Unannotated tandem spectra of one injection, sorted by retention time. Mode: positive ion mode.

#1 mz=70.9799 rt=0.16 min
54.4727;22
70.9794;100

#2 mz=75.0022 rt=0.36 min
56.9633;52
60.4676;38
61.9962;26
62.4336;7
65.9763;33
66.4784;31
75.0026;100

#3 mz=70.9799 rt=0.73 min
70.9811;25
71.0493;100
71.0827;1

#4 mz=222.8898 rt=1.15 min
96.9215;12
164.9297;40
222.8892;100

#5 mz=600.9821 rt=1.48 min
164.9285;8
222.8876;33
258.8627;8
261.0709;4
284.8913;9
302.8289;4
365.0323;9
365.1066;100
386.8105;6
386.8374;14
388.8118;4
404.8499;17
420.8153;5
424.7798;7
430.7907;6
436.7464;9
438.7631;8
446.7619;7
448.8074;6
466.7942;7
470.7840;4
484.7377;6
506.7686;5
508.7386;5
528.7504;11
543.1453;5

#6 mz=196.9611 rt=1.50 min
80.9478;100
98.9844;85
196.9621;40

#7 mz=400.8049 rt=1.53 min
53.8996;3
144.1027;8
164.9543;10
282.8383;3
284.8868;16
302.8664;10
306.8689;3
342.8519;6
346.8268;5
362.7980;11
364.8264;41
365.0120;2
365.2111;3
365.2444;2
366.1490;2
382.6687;3
400.8040;100

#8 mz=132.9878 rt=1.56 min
56.9407;67
68.9820;46
88.0562;23
90.0559;94
91.0578;100
101.0425;17

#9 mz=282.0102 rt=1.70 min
164.9305;88
282.0103;100

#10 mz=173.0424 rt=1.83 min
107.1307;7
118.9196;36
136.9298;100
140.9549;10
154.9702;17
173.0407;19

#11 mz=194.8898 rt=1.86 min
82.9444;7
135.0033;100
135.1020;4
194.8887;24

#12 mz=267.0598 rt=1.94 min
56.9661;7
104.9016;9
122.0688;53
132.9857;2
158.9110;45
191.0430;35
267.0609;100

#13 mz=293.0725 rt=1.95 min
94.9961;5
129.0388;6
139.0242;19
142.9498;8
157.0342;100
167.0150;5
175.0471;8
185.0295;5
185.9512;7
203.0432;11

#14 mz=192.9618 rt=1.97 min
80.9449;11
135.0033;100
136.0090;7
161.0065;10
174.9952;13
192.9623;67

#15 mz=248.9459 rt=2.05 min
80.9466;38
82.9447;36
85.0121;28
85.0297;8
99.0467;63
113.0104;32
128.9873;13
136.9330;57
136.9774;4
139.0210;58
157.0345;100
158.9149;38
159.0160;90
164.9853;40
176.9077;14
176.9316;33
202.9448;26
230.9558;47

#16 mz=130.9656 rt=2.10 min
84.9598;100
85.0278;8
86.9735;6
102.9427;10
130.9657;46

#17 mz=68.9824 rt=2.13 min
69.0332;100
69.0663;2

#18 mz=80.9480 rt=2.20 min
60.9843;1
64.0117;1
80.9480;100

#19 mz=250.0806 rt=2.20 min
80.9475;5
82.9441;9
84.9598;14
97.0277;5
134.0336;100
136.0582;10
190.0035;5
196.8762;10
246.9156;11
250.0780;9

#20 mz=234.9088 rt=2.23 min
80.9448;26
119.0108;6
120.9673;23
121.0245;2
162.9952;5
169.1177;3
196.9780;10
198.9298;14
216.8657;13
216.9109;11
216.9499;16
216.9918;5
234.9102;100

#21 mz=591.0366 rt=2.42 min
98.9758;10
140.9811;5
143.0025;6
168.9847;8
183.0358;5
185.0085;10
185.0533;15
186.9933;52
191.0155;6
211.0278;14
215.0139;19
230.9825;100
255.0150;5
291.0025;11
299.0089;6
316.9823;11
317.0193;21
318.9940;24
361.0114;18
362.9438;5
384.0329;6
386.9905;18
405.0002;57
405.9069;5
423.0078;39
461.9613;7
536.8831;4
582.9213;5

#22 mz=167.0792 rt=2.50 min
56.9661;10
84.9607;30
102.9413;35
103.1330;8
114.9995;7
119.0074;6
120.9538;100
124.0256;12
140.9639;9
148.9610;12

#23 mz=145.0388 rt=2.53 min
54.9461;57
56.9644;30
62.9837;55
82.0648;43
84.9572;100
85.0296;36
88.9546;8
94.9623;17
100.0751;5
111.0438;34
126.9082;38
126.9200;14
127.0219;20
128.0711;55
134.9396;27

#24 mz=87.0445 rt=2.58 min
58.9526;9
68.9823;87
87.0444;100

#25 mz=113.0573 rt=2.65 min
58.9674;100
76.9280;90
94.9344;30

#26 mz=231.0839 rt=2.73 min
73.0296;48
84.9597;37
113.0588;100
124.9921;53
130.8869;50
141.0026;90
141.0155;58
142.9686;5
166.9603;18
167.9492;18
169.2198;37
178.9234;41
185.0259;14
194.8530;15
195.0476;34
213.0558;27

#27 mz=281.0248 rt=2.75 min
55.0179;12
62.9816;21
135.0029;9
162.9978;100
181.0014;6
217.0106;11

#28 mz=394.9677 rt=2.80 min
80.9495;14
101.0226;10
103.8933;11
156.9329;15
156.9831;10
158.9152;74
176.9257;44
178.9597;17
192.8685;10
217.9522;29
231.0765;10
257.9993;27
258.9296;100
259.0034;14
264.9487;21
276.9351;81
277.0276;17
278.9825;14
296.9340;8
296.9777;13
296.9969;15
305.9265;19
338.9237;10
341.9142;22
356.9388;17
357.1330;10
357.1552;10
376.9057;14

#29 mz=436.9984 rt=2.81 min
178.9627;7
193.0042;4
218.9554;72
254.1003;8
260.9475;7
268.9976;6
275.0727;7
282.9852;14
298.9237;20
298.9618;12
300.8778;5
300.9131;4
304.9262;8
305.9344;8
305.9758;4
318.9730;100
320.0046;10
362.8905;7
401.1020;5
401.9407;9

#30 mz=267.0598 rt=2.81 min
124.9921;21
143.0207;46
175.0294;37
176.9201;37
198.9238;48
202.9019;100
220.9456;8
221.0299;73
221.0743;4
234.9051;40
237.1323;65
267.0587;8

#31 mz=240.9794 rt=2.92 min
136.9322;100
142.9437;5
172.9312;15
194.8742;12
204.9064;15

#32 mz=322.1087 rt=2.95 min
132.1027;12
142.9467;4
176.0393;3
191.0781;2
193.0609;4
258.9078;3
283.9928;3
284.9433;4
285.9652;23
286.0274;3
289.8341;10
290.0103;3
304.0083;4
304.0350;4
304.0707;1
304.7845;2
304.8176;10
304.8516;1
304.8844;2
304.9081;1
307.9071;2
322.1075;100

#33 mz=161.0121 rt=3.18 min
56.9645;11
68.9817;23
71.0152;7
72.9841;7
74.9313;6
75.0257;16
80.0488;11
83.0108;14
83.9630;5
84.9592;9
86.9741;15
96.9366;5
99.0117;94
101.0559;6
102.9685;10
102.9958;10
114.9679;7
115.0051;7
116.0688;7
116.9838;11
117.9365;9
125.9921;6
132.9019;11
132.9872;15
133.0661;9
133.9710;7
143.0009;100
152.9826;6

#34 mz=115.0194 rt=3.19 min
58.9521;16
68.9811;4
69.0314;4
69.8989;3
75.0257;6
86.9920;8
87.9427;10
87.9773;1
96.9363;4
97.0023;3
98.9804;8
105.9980;10
115.0181;100

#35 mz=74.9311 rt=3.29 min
62.9838;3
65.9772;17
66.0060;1
74.9313;100

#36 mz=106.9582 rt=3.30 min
59.0081;41
59.0312;24
70.9785;6
74.9307;100
75.0025;55
75.0277;17
77.0163;17
88.9536;24
89.0156;8
89.0408;7

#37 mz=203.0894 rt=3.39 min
82.9454;5
83.0175;3
86.0951;2
134.9400;5
136.9827;2
142.9457;4
152.9807;4
156.9787;2
159.8880;1
164.9288;4
166.9641;6
168.8534;6
170.9173;1
170.9581;2
170.9928;24
171.0624;11
175.0229;2
184.9128;3
185.0069;19
203.0897;100

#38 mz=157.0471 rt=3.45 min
56.9651;29
76.9266;8
84.9560;5
98.0588;16
98.9867;28
99.0027;5
120.9543;100
124.9248;14
134.9405;13
139.1797;5

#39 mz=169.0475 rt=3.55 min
56.9637;14
84.9594;5
90.8997;14
95.0069;9
100.9531;5
101.0094;8
106.9805;7
118.9210;95
122.9490;14
133.0276;4
136.9311;100
136.9711;7
141.0404;17

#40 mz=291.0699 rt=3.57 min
84.9583;6
92.0154;4
140.9864;7
145.0115;7
147.0283;8
159.0279;100
164.8695;5
182.9949;14
194.8629;7
194.9459;8
196.8566;11
204.9041;4
214.9185;7
218.8955;5
226.9219;14
231.9296;22
233.0780;5
238.8745;16
244.8303;19
258.9273;7
259.8497;14

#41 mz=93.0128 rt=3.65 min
63.0003;3
74.9303;7
74.9727;3
75.0029;17
93.0124;100

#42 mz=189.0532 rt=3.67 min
56.9651;4
74.9304;1
82.9443;6
84.9602;8
84.9881;1
129.0175;2
143.0703;3
156.9965;2
161.0368;2
170.9872;3
189.0537;100

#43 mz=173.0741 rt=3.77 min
56.9634;13
68.9821;35
69.0697;29
76.9278;8
86.9927;16
98.9934;64
99.0285;12
103.0064;9
106.9440;7
108.9763;4
113.0599;7
118.9207;15
124.9658;33
127.0725;6
136.9307;100
152.9692;8
154.9718;39

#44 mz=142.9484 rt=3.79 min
74.9271;1
82.9467;2
83.0215;2
84.9559;1
86.9735;3
94.9809;1
97.1008;2
105.9481;4
110.9469;9
124.9284;3
124.9947;12
125.0292;3
134.9364;1
142.9485;100

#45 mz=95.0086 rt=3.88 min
64.9963;1
76.9288;3
76.9638;12
76.9986;6
77.0102;2
84.9614;6
92.9938;12
93.0451;1
95.0081;100

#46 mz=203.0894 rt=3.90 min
56.9644;3
83.0214;1
84.9586;3
140.8945;3
149.9351;4
152.9797;3
157.0183;4
166.9921;4
170.9190;10
170.9923;26
171.0606;5
181.9755;2
184.9313;1
185.0067;20
185.9046;1
186.0887;3
203.0897;100

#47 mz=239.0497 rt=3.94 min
74.9299;14
83.0067;6
84.9596;11
118.9847;16
126.0109;5
133.0815;7
143.0408;100
163.9703;9
170.8458;7
170.9348;10
174.9176;11
174.9472;6
179.0168;20
202.8457;7
202.9126;9
202.9588;16
220.9205;4

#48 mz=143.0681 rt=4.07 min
74.9325;45
84.9568;100
100.0930;82
110.9786;63
125.0710;42
143.0666;96

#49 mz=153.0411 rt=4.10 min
74.9306;18
78.9835;33
82.0398;23
83.0044;5
88.9513;81
88.9874;5
102.9322;64
102.9435;38
103.9392;10
104.9593;53
110.0332;66
120.9507;30
121.0021;25
122.9687;41
127.9218;46
134.9410;12
135.0181;27
136.0131;100
136.0358;38
136.9307;50
136.9583;5
137.1058;24
153.0428;100

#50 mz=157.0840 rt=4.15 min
76.9298;17
84.9476;46
84.9568;57
84.9975;9
92.8987;19
92.9515;34
94.9838;35
111.0652;6
113.0066;16
120.9530;81
138.9305;21
138.9625;4
157.0844;100

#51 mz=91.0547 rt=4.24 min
56.9648;8
58.9531;100
58.9670;22
59.0123;5
62.9626;7
62.9812;30
73.0446;9
74.9281;6
91.0545;59

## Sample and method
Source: Mus musculus
MS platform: 6545 Q-TOF LC/MS
Treatment: ARDS, LPS
Extract: chloroform-methanol-water (1:3:1)
Health: ARDS
Material: bronchoalveolar lavage fluid
Latitude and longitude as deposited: 40.00 N, 83.02 W
Dataset: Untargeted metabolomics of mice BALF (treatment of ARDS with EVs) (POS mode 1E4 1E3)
